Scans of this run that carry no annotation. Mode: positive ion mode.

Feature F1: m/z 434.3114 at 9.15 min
98.984/3341 128.954/2618 147.117/5360 148.121/2107 158.888/1311 159.000/1241 164.921/3985 183.818/1647 210.108/1588 215.143/1735 244.998/7453 246.002/2140 321.029/2670 332.131/1684 340.418/1312 343.287/1498 376.260/10000 378.095/1750

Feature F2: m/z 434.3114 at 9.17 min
164.886/674 216.106/865 262.835/932 322.032/1250 322.917/1567 345.292/686 348.967/955 374.209/1448 375.297/1187 376.251/5093 377.303/1599 378.188/2644 379.219/811 388.254/1043 389.301/1703 390.381/721 398.394/1133 399.467/724 402.421/1079 416.220/10000 417.343/3352 425.482/1255

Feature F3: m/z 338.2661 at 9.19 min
123.044/352 128.103/318 179.178/270 198.861/394 228.217/2114 246.203/520 250.245/790 264.206/326 268.209/791 269.128/1401 275.219/478 278.288/775 279.220/1212 280.206/1005 292.090/429 294.229/416 296.214/863 302.264/740 306.147/1245 320.294/10000 321.335/4796 329.335/603

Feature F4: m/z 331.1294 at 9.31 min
83.099/859 101.057/391 174.957/7764 175.784/289 181.080/658 209.215/345 227.019/980 231.038/5039 252.951/1058 254.914/533 270.303/1763 271.227/2025 275.042/10000 276.116/334 285.229/280 287.322/394 290.128/1084 295.289/603 303.250/230 312.289/528 313.265/3618 314.222/836

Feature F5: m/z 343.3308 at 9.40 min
104.919/4963 172.136/2820 181.133/814 186.103/3274 211.155/840 212.152/775 221.056/1896 223.049/10000 224.137/769 240.219/2549 241.181/486 243.125/1801 270.220/443 283.139/568 285.183/688 290.194/1024 294.295/2086 295.324/2334 303.127/2012 321.122/1335 325.230/7368 326.329/1031

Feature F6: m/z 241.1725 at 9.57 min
82.981/335 85.060/297 100.032/10000 111.005/303 121.059/282 123.094/437 145.051/334 149.119/319 169.071/490 171.158/302 173.134/969 181.064/807 183.163/340 185.152/1069 187.147/405 195.201/352 197.115/343 199.170/817 205.147/2114 213.148/541 223.119/5269 224.033/993

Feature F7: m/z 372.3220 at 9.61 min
128.945/2155 146.893/1940 206.941/1454 259.278/1600 260.170/3037 267.261/2325 269.190/1399 287.961/1322 309.103/1464 311.223/2042 312.099/3391 314.239/6641 317.205/1477 325.182/3259 326.130/2507 327.158/2864 330.108/3218 334.237/3472 336.272/7598 340.258/1528 354.250/8496 355.326/10000

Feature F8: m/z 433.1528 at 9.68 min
147.056/300 159.019/355 187.138/212 189.169/127 192.981/201 205.024/159 215.118/1284 223.063/1157 227.101/193 244.983/1538 271.223/432 279.131/3096 321.065/3970 322.874/114 335.219/1508 376.353/356 377.148/10000 387.280/245 388.276/221 415.378/225 416.377/195

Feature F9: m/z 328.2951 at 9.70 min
91.054/1107 92.057/471 98.984/539 105.033/4004 106.037/1642 149.060/2345 150.063/2203 171.044/3916 172.048/2847 192.182/702 205.086/1250 206.090/1526 210.195/578 226.887/775 232.087/466 249.091/3652 250.095/10000 256.199/1396 274.209/549 282.097/486 310.136/493 310.152/546

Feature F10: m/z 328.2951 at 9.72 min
105.058/1060 148.979/1782 150.073/862 170.135/603 202.079/552 205.054/826 206.046/1342 207.144/696 208.225/701 249.166/668 250.171/2361 251.064/1096 252.073/640 252.965/1438 255.213/2351 256.193/5664 270.192/557 274.243/1196 292.306/1617 293.275/524 310.246/10000 311.186/3689

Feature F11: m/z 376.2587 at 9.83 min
209.128/518 210.123/151 263.084/297 264.083/359 270.216/245 275.217/279 291.210/173 292.208/378 293.166/3684 294.209/276 302.174/1780 303.358/187 316.212/335 318.307/389 319.181/2860 320.153/10000 321.273/219 331.375/298 340.381/175 341.175/192 358.298/3363 359.183/843

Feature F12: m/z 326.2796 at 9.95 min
104.968/2117 167.114/483 175.072/428 205.009/1030 206.092/1115 207.109/818 220.230/423 228.232/953 249.057/10000 250.991/1624 266.206/1203 267.239/828 270.145/1068 280.296/598 281.212/926 285.139/435 290.242/1028 291.202/1103 294.220/1976 298.208/591 308.189/7769 309.305/5459

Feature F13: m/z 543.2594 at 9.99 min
106.088/74 115.056/75 128.953/203 157.133/171 194.051/69 267.901/62 283.108/109 303.093/96 313.120/492 321.106/2308 331.102/762 362.076/348 402.206/142 422.161/75 427.196/133 444.156/691 509.274/1646 543.261/10000

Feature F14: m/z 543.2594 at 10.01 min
295.129/1216 300.287/4305 303.153/1731 313.270/3818 321.212/2868 361.858/1792 432.345/1522 444.256/7108 445.323/1613 467.299/2818 482.800/2021 483.417/2764 484.527/1285 485.434/4895 487.254/5453 499.130/1212 508.136/1785 509.374/10000 510.523/2044 511.321/1423 525.529/5292 526.225/7931

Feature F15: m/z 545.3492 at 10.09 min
183.111/1021 271.101/898 316.276/1160 331.159/1375 401.261/1038 429.279/973 443.331/1062 446.311/950 461.129/1312 469.399/3616 484.322/1273 485.306/2959 486.758/2427 487.488/1429 499.356/934 501.338/2379 503.345/1049 507.241/1169 517.553/1249 527.233/10000 528.372/2993 536.610/1170

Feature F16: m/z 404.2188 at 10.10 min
128.954/4250 133.989/2446 142.129/2781 147.968/2756 150.049/2878 156.950/2720 157.122/4515 287.191/2929 318.204/8631 350.955/2920 386.270/10000 401.158/3473

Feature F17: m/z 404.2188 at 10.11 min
165.035/974 263.296/870 269.298/618 284.213/1970 293.258/765 318.279/2058 319.291/997 320.278/832 321.389/798 326.322/1630 332.356/3127 333.350/631 345.759/1443 347.354/958 358.440/932 359.314/944 360.262/696 372.266/724 376.444/2274 385.676/2781 386.377/10000 387.322/4426

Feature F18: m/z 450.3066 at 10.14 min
155.108/195 266.103/147 311.264/162 324.321/193 348.151/237 355.805/185 358.188/147 365.224/620 369.258/190 377.392/426 388.241/271 390.346/422 392.292/10000 393.340/1041 394.203/981 395.362/261 415.201/463 418.406/161 431.453/244 432.455/1156 433.406/2126 440.902/224

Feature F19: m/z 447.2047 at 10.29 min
95.025/322 147.117/347 161.073/356 165.031/5034 189.164/127 241.063/1542 297.125/2605 307.086/113 315.232/152 335.081/249 353.188/10000 391.144/4102 413.305/414 430.330/212 447.206/6812

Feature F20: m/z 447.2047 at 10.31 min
85.090/300 99.083/253 141.115/724 289.131/733 297.175/249 307.302/205 333.350/126 335.159/346 349.297/269 353.220/6929 354.247/313 362.298/146 389.347/125 391.162/10000 392.212/301 401.441/157 411.311/162 412.376/328 413.422/213 429.281/947 430.386/4089 431.195/535

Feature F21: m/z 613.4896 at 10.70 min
318.239/10000 319.099/2141 356.301/1938 357.126/3081 358.245/1492 453.446/1267 458.552/1392 484.337/1199 502.315/1266 527.275/1115 528.313/1097 531.398/1604 553.309/1953 554.174/1155 555.582/2588 556.237/1105 569.140/2242 569.959/1070 587.929/1107 595.431/7144 596.323/5298 604.538/1650

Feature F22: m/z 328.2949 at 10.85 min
105.033/2842 105.070/451 106.037/1296 116.097/508 146.006/449 154.073/430 203.205/558 205.086/3286 206.089/3845 208.121/547 209.003/438 226.798/452 226.887/952 234.040/998 277.240/438 292.225/8071 298.216/1419 304.215/447 310.152/10000 326.207/1557

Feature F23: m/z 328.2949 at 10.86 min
175.011/270 205.043/729 206.032/942 207.129/627 208.166/1501 209.082/7729 224.075/781 243.073/231 251.045/261 252.078/468 253.124/291 254.285/327 267.152/245 268.126/329 269.298/252 282.307/318 283.256/320 286.233/351 292.217/5547 293.252/640 310.205/10000 311.245/2238

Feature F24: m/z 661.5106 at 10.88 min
474.417/1681 522.398/10000 549.439/586 587.494/495 614.573/239 643.545/6108 644.427/214

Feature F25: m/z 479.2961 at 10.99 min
317.357/1095 318.292/3140 340.214/1149 367.365/1125 378.312/948 379.240/1033 392.360/2225 394.300/1186 397.117/1161 405.204/903 418.678/1254 419.423/2286 421.419/3091 423.214/1220 433.426/1357 443.269/2034 444.408/1498 449.812/1010 460.494/2839 461.410/10000 462.288/6924 468.054/1008

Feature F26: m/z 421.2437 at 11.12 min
235.113/411 291.229/106 319.143/10000 320.157/283 321.226/158 337.189/2178 361.212/133 375.221/826 376.260/1241 403.245/497 404.233/129

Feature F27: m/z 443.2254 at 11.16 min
145.061/705 233.190/3914 297.131/1292 299.125/533 309.260/724 313.284/501 321.108/527 323.179/749 346.752/764 355.299/619 358.247/1014 372.206/705 379.327/542 383.287/1811 385.260/1098 386.980/1691 390.371/800 397.272/3337 411.419/550 425.321/10000 426.380/1868 435.392/754

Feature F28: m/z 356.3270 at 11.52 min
103.074/844 129.027/1488 149.010/980 163.182/839 183.041/922 251.196/807 255.197/1658 256.175/819 268.019/1160 270.177/1199 284.286/886 296.246/1605 298.235/806 310.294/1085 311.347/1192 312.132/859 318.343/4597 320.319/1295 321.279/1935 322.265/1126 338.322/10000 339.365/2708

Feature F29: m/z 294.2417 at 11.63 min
107.085/558 109.101/411 125.096/477 133.101/391 135.081/452 135.117/605 142.123/432 147.117/476 149.133/499 151.112/1322 152.107/903 153.091/787 161.133/738 170.118/3477 179.143/649 231.211/627 241.195/743 249.222/527 259.206/1395 276.232/486 277.216/10000 294.241/9556

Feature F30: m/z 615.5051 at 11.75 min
279.266/598 305.786/642 318.323/2937 319.313/981 320.370/10000 489.594/672 502.513/862 517.489/892 519.572/565 529.415/809 531.257/994 539.540/762 541.407/581 554.194/694 555.474/1910 556.320/1218 557.452/545 579.635/897 583.389/569 597.489/2629 598.355/2063 606.559/740

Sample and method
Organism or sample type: Homo sapiens
Mass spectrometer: LTQ Orbitrap Velos
Preparation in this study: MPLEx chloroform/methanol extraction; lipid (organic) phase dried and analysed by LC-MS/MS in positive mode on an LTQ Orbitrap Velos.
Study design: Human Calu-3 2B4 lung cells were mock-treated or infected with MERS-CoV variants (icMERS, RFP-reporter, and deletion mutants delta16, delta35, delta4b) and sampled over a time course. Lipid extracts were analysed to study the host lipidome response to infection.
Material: Calu-3 2B4 cells
Time: 3 hours
Treatment: MERS-CoV delta4b mutant infection
Method: lipidomics, positive mode
Project: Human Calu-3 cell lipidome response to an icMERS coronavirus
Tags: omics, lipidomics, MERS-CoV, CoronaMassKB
